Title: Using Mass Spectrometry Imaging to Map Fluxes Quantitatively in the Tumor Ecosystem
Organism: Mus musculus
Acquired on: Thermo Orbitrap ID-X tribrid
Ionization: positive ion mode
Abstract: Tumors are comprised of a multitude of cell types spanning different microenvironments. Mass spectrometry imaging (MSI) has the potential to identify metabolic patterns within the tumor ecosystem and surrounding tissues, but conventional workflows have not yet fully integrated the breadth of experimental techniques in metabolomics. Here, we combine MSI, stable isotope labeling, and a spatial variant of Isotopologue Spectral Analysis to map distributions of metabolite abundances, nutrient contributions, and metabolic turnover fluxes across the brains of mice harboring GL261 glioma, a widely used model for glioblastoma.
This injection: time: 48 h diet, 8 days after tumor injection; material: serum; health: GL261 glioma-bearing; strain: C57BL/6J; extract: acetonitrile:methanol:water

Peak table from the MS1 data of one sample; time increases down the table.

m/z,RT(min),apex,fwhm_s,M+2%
471.109,4.78,3.7e4,10,-
308.045,4.78,3.4e4,19,-
188.059,4.78,3.4e4,6,-
205.106,4.78,3.1e4,13,-
416.185,4.78,2.6e4,10,-
146.056,4.78,2.2e4,8,-
245.077,4.78,1.8e4,8,-
266.048,4.78,1.6e4,10,-
189.068,4.81,1.0e5,13,-
200.237,4.81,8.3e4,25,-
89.039,4.81,4.9e4,13,-
283.074,4.81,4.9e4,13,-
127.050,4.81,4.7e4,13,-
119.016,4.81,4.4e4,17,-
431.169,4.81,4.3e4,13,-
146.063,4.81,2.7e4,15,-
183.092,4.81,1.9e4,10,-
473.107,4.81,1.7e4,10,-
251.185,4.81,1.2e4,48,-
227.079,4.85,1.7e5,17,-
202.217,4.85,1.6e5,27,-
205.091,4.85,1.2e5,15,-
206.094,4.85,1.1e5,15,-
444.199,4.85,3.6e4,8,-
168.081,4.85,2.7e4,13,-
146.057,4.85,2.6e4,8,-
205.088,4.85,2.5e4,8,-
253.227,4.85,2.1e4,13,-
188.063,4.88,8.3e4,8,-
249.061,4.88,4.8e4,19,-
113.035,4.88,4.8e4,11,-
188.080,4.88,4.1e4,11,-
75.055,4.88,3.0e4,15,-
243.053,4.88,2.9e4,15,-
188.083,4.88,2.8e4,13,-
262.091,4.88,2.8e4,13,-
222.124,4.88,2.7e4,13,-
159.094,4.88,2.4e4,13,-
118.068,4.88,2.1e4,11,-
188.085,4.88,1.9e4,11,-
